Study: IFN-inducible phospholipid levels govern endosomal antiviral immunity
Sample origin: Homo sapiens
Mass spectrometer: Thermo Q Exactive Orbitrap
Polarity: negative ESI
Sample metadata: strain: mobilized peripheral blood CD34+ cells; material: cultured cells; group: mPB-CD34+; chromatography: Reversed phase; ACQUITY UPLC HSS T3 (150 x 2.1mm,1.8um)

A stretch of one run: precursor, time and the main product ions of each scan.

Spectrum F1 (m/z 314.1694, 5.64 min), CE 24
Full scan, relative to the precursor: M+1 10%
312.173 100 / 312.210 4 / 314.169 11

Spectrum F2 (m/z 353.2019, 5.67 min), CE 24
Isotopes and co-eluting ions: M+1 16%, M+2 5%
57.816 4 / 67.194 4 / 74.360 4 / 80.515 4 / 96.959 4 / 145.584 5 / 254.176 4 / 353.201 100

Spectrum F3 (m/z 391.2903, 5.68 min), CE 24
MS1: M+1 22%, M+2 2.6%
59.013 100 / 94.128 4 / 155.978 4 / 201.899 5 / 210.757 4 / 215.844 4

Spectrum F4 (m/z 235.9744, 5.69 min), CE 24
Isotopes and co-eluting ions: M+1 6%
59.013 100 / 191.984 6 / 207.952 4

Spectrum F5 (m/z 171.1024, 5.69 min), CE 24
71.049 8 / 73.995 8 / 83.024 8 / 89.023 20 / 92.077 9 / 125.096 12 / 127.076 10 / 127.112 30
168.989 9 / 171.102 100

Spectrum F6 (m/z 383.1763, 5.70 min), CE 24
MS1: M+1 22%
59.013 100 / 65.944 14 / 113.045 16 / 115.864 15 / 122.048 20 / 142.002 18 / 323.154 23 / 330.734 21

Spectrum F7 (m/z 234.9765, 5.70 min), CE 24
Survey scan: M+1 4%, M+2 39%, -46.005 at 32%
59.013 100 / 191.983 11 / 207.952 5 / 234.976 3

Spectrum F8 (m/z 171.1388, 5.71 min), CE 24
59.012 14 / 83.024 11 / 89.023 18 / 89.124 8 / 92.076 18 / 123.040 8 / 125.096 9 / 127.112 29
132.964 7 / 153.091 10 / 154.947 15 / 156.051 8 / 163.034 8 / 169.122 8 / 171.138 100

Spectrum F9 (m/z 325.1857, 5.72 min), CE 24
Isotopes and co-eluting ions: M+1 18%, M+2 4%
63.988 2 / 70.892 2 / 92.076 2 / 323.166 2 / 325.185 100

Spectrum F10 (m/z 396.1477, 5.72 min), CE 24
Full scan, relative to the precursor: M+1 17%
89.897 19 / 100.989 15 / 159.010 20 / 311.170 100 / 312.173 42

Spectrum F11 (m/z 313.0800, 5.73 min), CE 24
91.021 15 / 311.170 100

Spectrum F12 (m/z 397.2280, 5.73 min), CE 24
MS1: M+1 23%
53.005 6 / 58.715 6 / 60.426 6 / 84.285 7 / 86.635 7 / 86.698 7 / 153.470 9 / 169.609 8
171.294 10 / 311.169 37 / 397.228 100

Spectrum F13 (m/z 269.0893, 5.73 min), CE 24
59.012 100 / 69.085 17 / 267.233 27

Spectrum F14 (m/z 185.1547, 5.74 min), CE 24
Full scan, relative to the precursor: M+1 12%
51.975 8 / 83.024 11 / 115.152 12 / 115.919 16 / 172.992 10 / 183.138 12 / 185.154 100

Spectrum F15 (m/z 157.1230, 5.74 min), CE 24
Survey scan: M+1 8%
57.974 10 / 59.012 11 / 62.963 3 / 77.039 3 / 90.109 4 / 98.938 7 / 99.925 6 / 100.933 26
113.096 10 / 113.925 21 / 115.920 95 / 116.928 5 / 139.010 3 / 157.123 100

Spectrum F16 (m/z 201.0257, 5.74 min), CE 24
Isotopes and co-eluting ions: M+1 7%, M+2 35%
59.012 55 / 116.927 40 / 199.133 17 / 199.170 100

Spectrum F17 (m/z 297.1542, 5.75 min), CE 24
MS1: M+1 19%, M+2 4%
80.866 2 / 92.074 4 / 297.154 100

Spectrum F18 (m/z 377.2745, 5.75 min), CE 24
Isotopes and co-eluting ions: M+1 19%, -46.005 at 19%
59.313 79 / 140.818 100 / 284.339 92

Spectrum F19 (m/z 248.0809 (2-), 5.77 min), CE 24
52.958 14 / 149.990 19 / 162.121 17 / 164.446 19 / 231.921 18 / 248.080 100 / 429.292 21

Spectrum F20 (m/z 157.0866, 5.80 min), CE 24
57.974 7 / 59.012 15 / 67.050 3 / 89.023 4 / 98.938 7 / 100.933 26 / 109.082 4 / 113.096 9
113.925 17 / 115.920 100 / 132.921 4 / 157.086 41

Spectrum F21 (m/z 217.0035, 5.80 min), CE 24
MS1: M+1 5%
59.013 100 / 59.928 4 / 61.987 4 / 133.075 4 / 174.992 56 / 215.010 14 / 217.003 50

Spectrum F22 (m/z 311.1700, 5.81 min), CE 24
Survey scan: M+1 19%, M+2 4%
183.012 2 / 311.170 100

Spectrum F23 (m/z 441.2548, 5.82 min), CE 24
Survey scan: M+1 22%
50.719 5 / 50.754 6 / 52.861 6 / 53.208 6 / 68.788 6 / 69.379 6 / 90.290 7 / 92.072 8
119.231 8 / 246.329 7 / 301.578 8 / 441.255 100

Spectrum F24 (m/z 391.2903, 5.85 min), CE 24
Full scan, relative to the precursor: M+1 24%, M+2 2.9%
59.013 100 / 154.125 3 / 244.307 4 / 374.321 3 / 388.251 4

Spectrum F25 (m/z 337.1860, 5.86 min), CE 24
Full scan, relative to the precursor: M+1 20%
132.112 16 / 231.997 17 / 243.807 17 / 337.185 100

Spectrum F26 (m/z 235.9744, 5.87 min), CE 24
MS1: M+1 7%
59.013 100 / 191.984 7 / 207.952 4

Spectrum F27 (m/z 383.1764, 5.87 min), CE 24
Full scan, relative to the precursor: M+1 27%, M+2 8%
52.066 13 / 59.013 100 / 69.079 17 / 77.942 15 / 104.871 14 / 184.168 16 / 272.857 19 / 323.155 37

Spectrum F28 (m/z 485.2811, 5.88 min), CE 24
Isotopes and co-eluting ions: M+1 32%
77.985 8 / 290.757 13 / 403.351 13 / 426.822 10 / 485.280 100

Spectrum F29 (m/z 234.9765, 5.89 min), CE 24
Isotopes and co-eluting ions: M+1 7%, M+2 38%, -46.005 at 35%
59.013 100 / 191.984 8 / 207.952 5 / 233.155 4

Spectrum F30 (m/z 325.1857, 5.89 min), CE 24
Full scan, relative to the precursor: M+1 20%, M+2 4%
83.890 1 / 183.012 1 / 267.210 1 / 323.158 1 / 325.185 100

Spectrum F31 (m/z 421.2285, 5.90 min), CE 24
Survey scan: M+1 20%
66.120 8 / 80.964 100 / 115.387 10 / 141.777 9 / 309.416 11 / 377.278 11 / 421.229 36

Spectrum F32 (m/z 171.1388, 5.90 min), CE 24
67.069 7 / 77.974 6 / 89.023 17 / 90.070 7 / 125.096 8 / 127.075 12 / 127.112 28 / 152.859 8
153.091 9 / 154.947 17 / 168.988 11 / 171.138 100

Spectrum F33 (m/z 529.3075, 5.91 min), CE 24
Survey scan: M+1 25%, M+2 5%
54.774 16 / 57.486 16 / 61.414 14 / 63.113 13 / 64.818 14 / 68.730 14 / 69.668 16 / 97.179 16
148.470 16 / 153.176 18 / 214.290 18 / 483.398 17 / 529.308 100

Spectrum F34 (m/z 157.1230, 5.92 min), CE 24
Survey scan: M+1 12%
57.974 5 / 59.012 15 / 69.962 3 / 97.064 4 / 98.938 11 / 100.932 27 / 113.096 9 / 113.925 24
115.920 88 / 116.927 6 / 130.040 5 / 139.076 5 / 157.123 100

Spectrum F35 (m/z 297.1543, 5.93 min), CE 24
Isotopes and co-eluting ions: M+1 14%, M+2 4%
94.974 2 / 97.899 3 / 171.117 2 / 295.228 4 / 297.154 100

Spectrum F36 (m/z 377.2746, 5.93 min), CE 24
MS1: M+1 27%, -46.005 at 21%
58.969 84 / 80.094 87 / 95.932 91 / 153.831 86 / 272.038 100 / 312.904 93

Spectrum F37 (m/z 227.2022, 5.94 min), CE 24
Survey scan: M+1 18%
192.814 3 / 227.202 100

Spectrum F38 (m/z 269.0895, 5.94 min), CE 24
59.012 100 / 74.988 13 / 90.096 19 / 195.139 16 / 230.788 17 / 237.872 21

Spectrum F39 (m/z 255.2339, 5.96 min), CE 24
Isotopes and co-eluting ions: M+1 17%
253.217 2 / 255.233 100

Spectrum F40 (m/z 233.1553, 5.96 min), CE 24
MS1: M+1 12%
59.012 5 / 74.013 4 / 120.840 3 / 134.829 4 / 233.155 100

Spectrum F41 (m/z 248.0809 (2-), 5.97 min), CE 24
51.996 21 / 53.494 25 / 60.289 21 / 64.000 21 / 82.595 21 / 248.080 100

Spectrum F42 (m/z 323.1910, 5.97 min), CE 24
191.056 34 / 243.300 23 / 323.191 100

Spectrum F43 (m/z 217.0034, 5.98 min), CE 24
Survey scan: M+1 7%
59.013 100 / 61.987 7 / 92.075 5 / 116.927 7 / 154.087 5 / 158.882 5 / 174.992 56 / 199.852 8
215.009 10 / 217.003 55

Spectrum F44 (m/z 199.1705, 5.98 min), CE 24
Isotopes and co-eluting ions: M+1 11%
59.012 3 / 61.987 4 / 67.077 3 / 199.170 100

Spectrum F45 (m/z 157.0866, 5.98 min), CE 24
57.974 5 / 59.012 12 / 89.024 5 / 98.938 8 / 100.932 30 / 108.107 4 / 111.080 3 / 113.096 11
113.925 23 / 115.920 100 / 116.927 9 / 157.086 27

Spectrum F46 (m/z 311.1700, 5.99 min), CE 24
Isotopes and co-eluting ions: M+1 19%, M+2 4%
61.047 1 / 183.012 1 / 209.216 1 / 311.170 100

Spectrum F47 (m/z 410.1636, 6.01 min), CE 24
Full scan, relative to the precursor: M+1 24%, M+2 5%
61.987 12 / 87.028 11 / 150.948 15 / 325.185 100 / 326.191 16

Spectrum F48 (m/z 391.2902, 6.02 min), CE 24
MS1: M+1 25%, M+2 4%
59.013 100 / 71.530 3 / 92.073 4 / 121.438 3 / 136.657 3 / 151.610 3 / 328.352 4

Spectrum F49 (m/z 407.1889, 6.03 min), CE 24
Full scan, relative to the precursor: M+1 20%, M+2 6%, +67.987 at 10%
51.002 8 / 129.862 10 / 276.069 10 / 325.185 100 / 326.188 26

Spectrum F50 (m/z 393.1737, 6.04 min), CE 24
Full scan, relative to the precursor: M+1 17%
59.013 100 / 83.032 4 / 119.947 5 / 241.107 6 / 285.871 5 / 311.170 8 / 325.184 34 / 326.188 8

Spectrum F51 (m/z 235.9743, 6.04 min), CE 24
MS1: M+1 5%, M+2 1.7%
59.013 100 / 191.984 5 / 207.951 4

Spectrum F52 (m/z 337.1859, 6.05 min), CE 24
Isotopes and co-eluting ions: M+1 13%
102.888 18 / 225.257 23 / 265.916 19 / 337.184 100

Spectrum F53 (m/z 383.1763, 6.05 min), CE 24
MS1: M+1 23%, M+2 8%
57.927 11 / 59.012 100 / 131.966 16 / 171.115 14 / 297.154 15 / 323.155 24 / 325.185 58 / 326.187 17
342.079 16

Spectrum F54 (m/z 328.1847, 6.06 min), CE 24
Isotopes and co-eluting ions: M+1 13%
326.189 100 / 328.186 9

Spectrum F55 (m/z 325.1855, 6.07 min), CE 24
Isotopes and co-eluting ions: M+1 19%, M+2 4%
183.011 2 / 325.185 100

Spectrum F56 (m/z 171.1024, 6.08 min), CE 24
83.024 11 / 89.023 14 / 92.075 12 / 111.942 8 / 127.112 21 / 171.102 100

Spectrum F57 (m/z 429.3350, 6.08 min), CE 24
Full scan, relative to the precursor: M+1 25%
59.013 81 / 65.949 13 / 92.073 22 / 102.055 100 / 283.943 15 / 360.972 14

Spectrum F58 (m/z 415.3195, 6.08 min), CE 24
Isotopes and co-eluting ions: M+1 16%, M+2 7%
50.914 50 / 100.109 56 / 102.055 100 / 139.875 75 / 141.187 63 / 203.031 72

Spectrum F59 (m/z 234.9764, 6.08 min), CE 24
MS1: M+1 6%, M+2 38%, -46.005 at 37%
59.013 100 / 191.983 10 / 207.953 4 / 233.155 6

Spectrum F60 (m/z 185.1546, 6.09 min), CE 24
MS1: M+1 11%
50.935 9 / 115.920 18 / 141.091 16 / 141.129 13 / 185.154 100

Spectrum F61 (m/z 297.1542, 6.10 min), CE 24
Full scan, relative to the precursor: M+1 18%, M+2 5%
91.915 2 / 92.074 5 / 108.978 2 / 116.839 2 / 153.174 2 / 171.837 2 / 211.140 2 / 295.226 3
297.154 100

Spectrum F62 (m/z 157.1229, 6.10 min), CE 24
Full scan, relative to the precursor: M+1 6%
57.974 4 / 59.012 13 / 92.074 4 / 98.938 8 / 100.932 32 / 113.096 9 / 113.925 18 / 114.933 3
115.920 100 / 116.910 3 / 157.123 78

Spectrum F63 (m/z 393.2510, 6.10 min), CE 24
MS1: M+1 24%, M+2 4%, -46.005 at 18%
59.013 100 / 112.843 5 / 311.170 13 / 325.184 57 / 326.188 9 / 343.023 7
